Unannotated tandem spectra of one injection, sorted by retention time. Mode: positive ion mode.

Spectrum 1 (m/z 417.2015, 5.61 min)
126.0924:10 132.0805:5 160.0760:5 162.0907:5 176.1067:5 180.1024:20 190.0824:5 192.1040:4 204.1017:7 214.0816:4 218.0812:10 219.0859:6 221.1041:5 232.0958:47 233.0983:10 250.1057:6 264.1205:6 274.1082:9 292.1172:100 293.1194:16 295.1420:7 417.2009:8

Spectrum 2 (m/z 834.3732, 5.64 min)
180.1012:100 181.1038:13 305.1845:15 530.1921:19 531.1968:4

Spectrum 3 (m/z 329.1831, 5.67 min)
98.0659:13 102.0834:10 105.0814:10 107.0940:11 109.1000:10 119.0837:14 130.0652:9 132.0840:10 143.0913:10 148.0705:27 161.0947:14 191.1030:10 197.1298:16 204.0980:11 205.0123:10 206.0753:11 212.9138:10 230.0053:10 275.1623:13 293.1766:13 311.0179:10 329.1826:100

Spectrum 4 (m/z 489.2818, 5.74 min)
107.0837:8 108.0782:9 126.0920:10 130.0818:7 157.1000:14 165.0511:8 168.1043:14 179.1132:7 180.1004:36 187.1456:10 197.0997:8 197.1319:7 220.1423:8 229.1169:7 277.1043:7 285.1176:9 355.2197:8 470.2765:10 471.2700:20 486.3090:7 487.2533:10 489.2817:100

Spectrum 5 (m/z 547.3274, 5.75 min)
180.1011:9 225.1360:4 271.1430:8 272.1510:30 297.1586:31 298.1672:100 299.1716:21 420.2242:9 422.2421:44 423.2466:23 545.3109:9 547.3260:34

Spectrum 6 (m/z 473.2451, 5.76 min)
126.0895:18 166.0862:9 168.1039:13 180.1013:42 214.1142:11 241.1329:11 269.1252:18 270.1154:10 286.1305:11 287.1387:100 288.1390:21 329.1501:29 330.1318:30 345.1435:34 345.1875:8 346.1445:16 347.1581:87 348.1626:20 412.2211:30 413.2245:15 454.2288:9 473.2450:29

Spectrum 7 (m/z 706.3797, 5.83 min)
126.0909:2 136.0778:2 166.0821:3 168.1008:4 169.1054:2 180.1016:13 181.1045:3 289.1171:4 303.1718:2 305.1780:2 343.1686:3 400.2252:4 439.1843:7 456.2093:4 470.2616:3 504.2601:2 580.2846:3 581.2925:14 582.2997:6 595.3456:4 704.3600:5 706.3800:100

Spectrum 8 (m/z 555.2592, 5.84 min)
108.0808:11 126.0925:23 130.0869:14 158.1131:11 168.1047:18 180.1029:38 181.1015:11 194.1203:11 197.7715:11 219.0836:10 233.1845:12 290.1710:12 297.1195:12 346.1928:14 357.1674:13 391.2003:12 398.2823:10 468.2523:12 471.2574:11 496.2421:13 553.2608:13 555.2566:100

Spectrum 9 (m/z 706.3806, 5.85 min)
126.0934:2 180.1025:10 181.1040:3 289.1154:6 291.1731:3 293.1855:3 303.1664:2 343.1630:5 397.1956:2 401.2229:2 421.1618:2 439.1873:6 440.1900:3 456.2110:5 470.2686:2 507.2596:4 537.3017:2 581.2947:23 582.2993:8 703.3884:2 704.3927:3 706.3802:100

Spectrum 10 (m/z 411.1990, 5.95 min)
108.0795:17 129.0722:15 145.0977:13 147.1283:15 161.0788:14 166.0855:23 168.1043:24 180.1046:19 181.0979:13 202.1225:13 206.0765:14 213.1276:13 217.1154:14 227.1505:14 282.1526:15 287.2007:13 295.1439:19 345.1774:14 354.2578:17 366.2048:17 375.2090:14 411.1955:100

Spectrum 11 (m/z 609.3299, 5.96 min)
180.1012:100 181.1047:12 182.0817:5 303.1688:23 304.1712:5 359.1949:5 484.2774:8

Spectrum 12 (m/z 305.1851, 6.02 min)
110.0603:11 110.0954:6 120.0796:49 121.0901:8 122.0886:6 124.0732:9 134.0970:19 135.0975:5 136.0759:43 137.0820:6 138.0910:9 148.1136:7 158.0581:6 164.0699:90 179.0939:28 180.1007:100 181.1049:18 182.0793:10 183.1191:5 244.0950:10 287.1412:7 290.0916:5

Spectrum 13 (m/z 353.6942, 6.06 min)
109.0716:14 126.0909:30 146.1010:13 150.0915:22 178.0854:28 180.1009:100 229.0921:17 233.1132:17 251.1756:16 289.1177:20 290.1255:18 299.1673:20 307.1464:14 314.1669:15 320.1529:16 323.1540:18 325.1595:15 337.1542:14 343.1321:17 343.1618:14 351.1670:17 352.1678:17

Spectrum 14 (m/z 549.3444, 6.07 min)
299.1759:46 300.1831:100 301.1869:21 424.2596:13 425.2661:19 426.2715:8 549.3440:29

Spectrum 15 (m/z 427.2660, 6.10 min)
130.0879:8 131.0857:8 133.0669:8 168.0992:26 180.1008:30 181.1059:8 199.1436:8 213.1241:9 215.1020:10 242.1271:9 245.0927:8 257.1424:9 258.1053:8 293.1219:10 303.1302:8 307.1145:9 313.1775:8 315.1787:10 337.2394:8 345.1814:8 372.2191:8 427.2657:100

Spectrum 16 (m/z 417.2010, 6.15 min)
108.0819:7 114.0670:7 126.0902:8 150.0914:6 168.0996:7 174.0895:7 180.1003:12 204.0988:10 218.0796:15 220.0958:8 232.0973:34 233.0997:8 234.1007:7 236.1263:6 240.0945:10 264.1212:7 274.1059:9 292.1160:100 293.1213:19 295.1391:9 345.1795:12 417.2008:10

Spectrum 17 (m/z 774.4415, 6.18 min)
167.0917:3 168.1038:4 180.1017:20 197.1078:4 303.1661:4 345.1799:10 357.1796:70 358.1844:13 359.1884:5 438.2726:3 470.2597:6 482.2641:20 483.2704:7 484.2756:4 541.2739:3 593.3347:4 595.3442:4 649.3580:71 650.3614:29 650.4378:4 651.3625:10 774.4420:100

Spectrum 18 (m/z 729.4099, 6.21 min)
180.1012:4 269.1052:13 287.1154:22 305.1272:22 306.1329:4 499.2575:100 500.2603:28 501.2622:6

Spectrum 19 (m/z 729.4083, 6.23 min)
180.1012:7 269.1059:10 287.1156:17 305.1268:28 499.2567:100 500.2594:30 501.2632:7

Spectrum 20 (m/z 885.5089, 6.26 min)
180.1020:8 299.1437:4 305.1835:4 343.1659:12 344.1700:3 466.2315:7 468.2472:5 501.2339:3 526.2222:3 591.3151:10 592.3190:6 593.3234:7 594.3371:3 595.3522:4 633.3198:3 651.3007:5 657.3238:4 758.4111:3 760.4241:9 761.4307:5 883.4931:19 885.5106:100

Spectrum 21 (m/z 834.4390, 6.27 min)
127.8845:8 154.0603:14 177.0969:10 180.1001:28 264.1205:18 305.1411:9 326.1024:10 345.1766:9 417.1733:80 418.1765:18 449.2132:8 470.1585:8 470.2622:32 485.2910:12 503.2179:11 542.2599:23 544.2713:10 595.3449:100 596.3525:39 597.3570:15 677.3274:9 832.4918:11

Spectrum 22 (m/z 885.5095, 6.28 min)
180.1004:6 305.1945:2 343.1639:13 466.2323:4 467.2416:3 468.2484:13 469.2502:4 470.2582:3 590.3072:3 591.3164:8 592.3141:7 593.3241:4 595.3533:3 596.3550:3 635.3337:3 651.3072:3 758.4156:3 759.4147:3 760.4280:16 761.4297:7 883.4943:13 885.5107:100

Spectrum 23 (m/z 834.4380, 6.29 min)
126.0911:6 154.0597:22 168.0977:9 180.1003:27 217.0786:6 264.1304:8 293.1814:7 299.1443:7 345.1837:8 399.1640:10 417.1739:59 419.2022:6 470.2641:18 471.2704:7 542.2568:19 543.2719:9 593.3231:6 595.3470:100 596.3492:26 597.3537:6 651.3005:6 800.4258:7

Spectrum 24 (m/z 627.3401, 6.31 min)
150.0903:17 162.0944:16 166.0847:51 168.1003:21 178.0903:19 180.1020:100 209.0904:29 210.0914:21 211.1482:17 233.1601:17 248.1735:31 274.1511:17 275.1752:25 308.1969:19 334.1804:25 344.1660:21 377.1685:27 467.2038:24 485.2330:17 501.3006:17 502.2537:35 624.0257:27

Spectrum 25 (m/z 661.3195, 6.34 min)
126.0914:13 148.0708:20 168.1043:21 180.1004:41 190.0842:14 192.0741:10 202.0838:46 203.0867:15 293.1829:11 303.1747:16 315.1657:35 316.1726:24 327.1653:41 328.1685:14 357.1412:100 358.1423:35 367.1690:17 369.1425:30 417.1726:11 492.2453:10 593.7507:12 661.3195:32

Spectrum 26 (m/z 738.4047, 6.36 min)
168.1000:9 180.1013:100 181.1046:10 293.1863:7 305.1873:10 434.2286:34 435.2309:12 459.3065:4 595.3466:9 596.3498:5 738.4068:5

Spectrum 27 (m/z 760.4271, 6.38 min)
180.1002:7 343.1650:100 344.1670:28 456.2485:6 468.2476:29 469.2501:9 470.2588:5 760.4250:30

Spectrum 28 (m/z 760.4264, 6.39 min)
180.1017:5 343.1650:100 344.1681:26 456.2477:6 468.2484:31 469.2542:12 760.4257:32

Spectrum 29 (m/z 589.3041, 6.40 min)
133.0816:18 150.0942:20 168.1012:39 180.1008:50 181.1058:23 288.1082:19 293.1859:34 299.0544:24 299.1351:43 301.1583:20 303.1585:17 305.1867:18 329.0920:21 393.1765:16 404.2037:18 406.2103:58 420.2261:73 421.2316:100 422.2391:41 466.2268:75 467.2350:25 587.2694:18

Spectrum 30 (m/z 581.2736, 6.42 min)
144.0772:6 166.0848:8 168.1026:9 180.1000:16 235.1434:4 265.1296:4 271.0956:5 293.1834:5 329.1411:4 345.1803:5 422.2401:4 426.2794:5 449.1881:4 454.1999:5 463.2064:5 523.2605:10 537.2893:6 539.2624:12 547.3362:5 579.2576:6 579.3463:4 581.2740:100

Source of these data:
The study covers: Homo sapiens, Rattus norvegicus
Mass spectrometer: maXis
Preparation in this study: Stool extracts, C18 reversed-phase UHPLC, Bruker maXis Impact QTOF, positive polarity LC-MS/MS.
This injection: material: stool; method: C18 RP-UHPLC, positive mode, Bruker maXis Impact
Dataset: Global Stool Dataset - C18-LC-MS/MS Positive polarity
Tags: Stool
